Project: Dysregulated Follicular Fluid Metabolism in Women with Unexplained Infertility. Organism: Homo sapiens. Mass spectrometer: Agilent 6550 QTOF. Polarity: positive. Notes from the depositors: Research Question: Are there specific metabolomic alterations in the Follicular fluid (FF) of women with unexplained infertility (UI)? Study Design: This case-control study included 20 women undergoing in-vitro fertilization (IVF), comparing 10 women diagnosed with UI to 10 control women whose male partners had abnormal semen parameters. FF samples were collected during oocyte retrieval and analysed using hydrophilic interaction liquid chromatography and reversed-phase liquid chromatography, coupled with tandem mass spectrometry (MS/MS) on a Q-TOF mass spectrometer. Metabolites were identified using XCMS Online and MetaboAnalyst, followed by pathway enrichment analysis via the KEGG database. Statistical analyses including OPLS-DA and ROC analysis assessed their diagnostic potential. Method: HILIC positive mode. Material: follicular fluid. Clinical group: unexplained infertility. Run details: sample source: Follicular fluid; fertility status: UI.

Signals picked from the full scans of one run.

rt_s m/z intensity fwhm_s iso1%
483 294.149 1.9e3 520 -
483 128.117 1.7e3 103 -
483 100.111 1.7e3 51 -
488 264.105 4.2e3 42 -
488 202.106 3.1e3 82 -
488 210.133 2.7e3 135 -
488 199.153 2.2e3 143 -
488 394.204 2.2e3 36 -
488 242.125 2.1e3 43 -
488 282.116 2.0e3 23 -
488 144.980 2.0e3 78 -
488 260.147 1.9e3 39 -
488 160.109 1.7e3 515 -
488 242.195 1.5e3 31 -
488 473.199 1.3e3 53 -
491 559.512 3.3e3 79 -
491 331.144 1.8e3 86 -
491 268.158 1.6e3 52 -
491 380.252 1.6e3 105 -
495 275.158 5.8e3 16 -
495 267.119 2.4e3 50 -
495 257.125 2.1e3 40 -
495 173.077 1.9e3 93 -
495 587.543 1.9e3 73 -
495 526.427 1.7e3 234 -
495 112.111 1.5e3 47 -
495 141.101 1.4e3 83 -
495 537.389 1.4e3 40 -
495 135.052 1.3e3 44 -
500 367.201 2.9e3 98 -
500 140.068 2.8e3 140 -
500 307.166 2.4e3 706 -
500 590.327 1.6e3 47 -
503 266.106 5.5e3 52 -
503 169.059 2.1e3 179 -
503 269.115 1.7e3 31 -
503 449.251 1.6e3 80 -
503 101.070 1.6e3 43 -
503 496.277 1.5e3 83 -
503 570.453 1.5e3 143 -
503 158.117 1.3e3 67 -
507 293.180 7.7e3 20 -
507 280.136 7.2e3 242 -
507 217.127 6.1e3 17 -
507 173.137 5.1e3 20 -
507 276.141 1.5e3 77 -
507 482.401 1.4e3 211 -
507 450.268 1.3e3 29 -
507 103.954 1.1e3 37 -
507 592.344 1.1e3 20 -
511 264.072 1.1e3 38 -
514 127.049 6.4e3 28 -
514 332.150 5.6e3 46 -
514 127.071 2.4e3 320 -
514 403.197 2.4e3 152 -
514 120.081 1.5e3 175 -
514 403.159 1.4e3 32 -
520 347.122 5.0e3 127 -
520 377.134 1.8e3 126 -
520 253.162 1.7e3 142 -
520 175.035 1.5e3 48 -
520 265.154 1.3e3 71 -
520 270.102 1.3e3 59 -
523 276.088 8.3e3 93 -
523 321.162 4.1e3 99 -
523 272.967 2.7e3 116 -
523 268.115 1.9e3 156 -
523 168.074 1.8e3 198 -
523 174.086 1.7e3 126 -
523 480.823 1.5e3 43 -
523 244.894 1.4e3 58 -
523 142.095 1.4e3 41 -
523 246.241 1.3e3 60 -
523 285.082 1.3e3 26 -
523 377.184 1.2e3 102 -
523 328.170 1.2e3 67 -
523 331.092 1.1e3 31 -
528 408.197 1.9e3 87 -
528 333.181 1.8e3 131 -
528 256.091 1.4e3 34 -
531 365.217 3.0e3 81 -
531 441.292 2.7e3 134 -
531 301.138 1.9e3 109 -
537 271.100 1.7e3 217 -
537 357.165 1.7e3 118 -
537 451.254 1.6e3 63 -
537 217.101 1.5e3 73 -
537 312.197 1.2e3 94 -
537 615.452 1.1e3 43 -
540 238.115 8.7e3 27 -
540 154.096 8.4e3 27 -
540 300.117 8.0e3 27 22
540 256.125 3.2e3 142 -
540 274.136 2.7e3 27 -
540 190.095 2.5e3 44 -
540 152.079 2.0e3 43 -
540 614.479 1.4e3 55 -
540 348.124 1.2e3 75 -
540 267.170 1.1e3 26 -
540 728.582 1.0e3 38 -
545 295.164 2.7e3 697 -
545 261.125 2.2e3 285 -
545 202.226 1.9e3 199 -
545 211.149 1.4e3 79 -
545 463.236 1.3e3 63 -
545 194.084 1.1e3 40 -
549 304.160 5.1e3 17 -
549 241.029 3.1e3 18 -
549 277.089 2.6e3 59 -
549 337.212 1.8e3 446 -
549 325.141 1.7e3 92 -
549 166.087 1.3e3 95 -
554 618.378 2.8e3 21 -
554 426.216 2.6e3 123 -
554 640.365 2.5e3 17 -
554 436.223 1.4e3 164 -
554 210.084 1.3e3 133 -
558 264.104 2.4e3 518 -
558 367.201 2.1e3 389 -
558 395.195 1.7e3 48 -
558 446.239 1.7e3 43 -
563 537.530 3.8e3 132 39
563 100.076 3.3e3 241 -
563 663.448 3.0e3 122 52
563 435.019 2.7e3 94 -
563 153.064 2.7e3 570 -
563 565.561 2.7e3 128 -
563 311.195 2.4e3 144 -
563 616.364 2.1e3 17 -
563 145.097 1.4e3 31 -
563 420.261 1.2e3 22 -
566 291.132 4.1e3 204 -
566 277.104 2.9e3 31 -
566 200.127 2.0e3 25 -
566 142.086 1.9e3 22 -
566 269.114 1.9e3 451 -
566 173.128 1.5e3 64 -
566 335.107 1.4e3 113 -
566 318.096 1.4e3 52 -
566 293.184 1.3e3 31 -
566 497.253 1.1e3 49 -
566 383.197 1.1e3 44 -
571 335.176 2.5e3 297 -
571 410.239 2.2e3 26 -
571 242.126 1.8e3 226 -
571 169.095 1.7e3 515 -
571 460.111 1.4e3 25 -
571 481.249 1.4e3 61 -
571 268.156 1.4e3 68 -
571 772.608 1.3e3 146 -
571 860.660 1.2e3 166 -
575 129.992 1.9e3 98 -
575 260.109 1.6e3 139 -
575 504.244 1.6e3 140 -
575 132.063 1.5e3 77 -
575 201.041 1.4e3 112 -
575 331.140 1.4e3 43 -
575 816.634 1.4e3 166 -
575 349.156 1.2e3 69 -
575 434.209 1.2e3 69 -
579 276.096 8.2e3 51 -
579 265.001 3.9e3 49 -
579 223.975 2.6e3 49 -
579 347.139 2.2e3 51 -
579 229.096 2.2e3 72 -
579 142.095 1.3e3 60 -
579 563.281 1.2e3 89 -
579 255.101 1.1e3 52 -
583 175.037 2.1e3 43 -
583 206.066 2.1e3 117 -
583 224.090 1.9e3 38 -
583 301.120 1.5e3 86 -
583 287.103 1.4e3 43 -
583 449.244 1.3e3 77 -
583 438.206 1.3e3 43 -
589 318.188 8.6e3 21 -
589 201.100 5.9e3 224 -
589 159.111 5.2e3 127 -
589 143.000 3.4e3 101 -
589 152.052 2.4e3 47 -
589 591.315 2.1e3 26 -
589 134.968 1.8e3 112 -
589 188.069 1.7e3 55 -
589 101.070 1.6e3 121 -
592 469.131 2.9e3 43 -
592 495.146 1.7e3 21 -
592 180.902 1.7e3 169 -
597 454.119 5.8e3 57 -
597 560.187 2.9e3 17 -
597 100.081 2.4e3 129 -
597 259.108 2.3e3 111 -
597 429.118 1.6e3 25 -
597 267.125 1.5e3 38 -
597 423.107 1.4e3 54 -
601 338.338 3.1e3 115 -
601 502.814 2.3e3 179 -
601 524.796 1.6e3 143 -
601 118.064 1.2e3 108 -
601 104.069 1.2e3 50 -
601 660.722 1.0e3 37 -
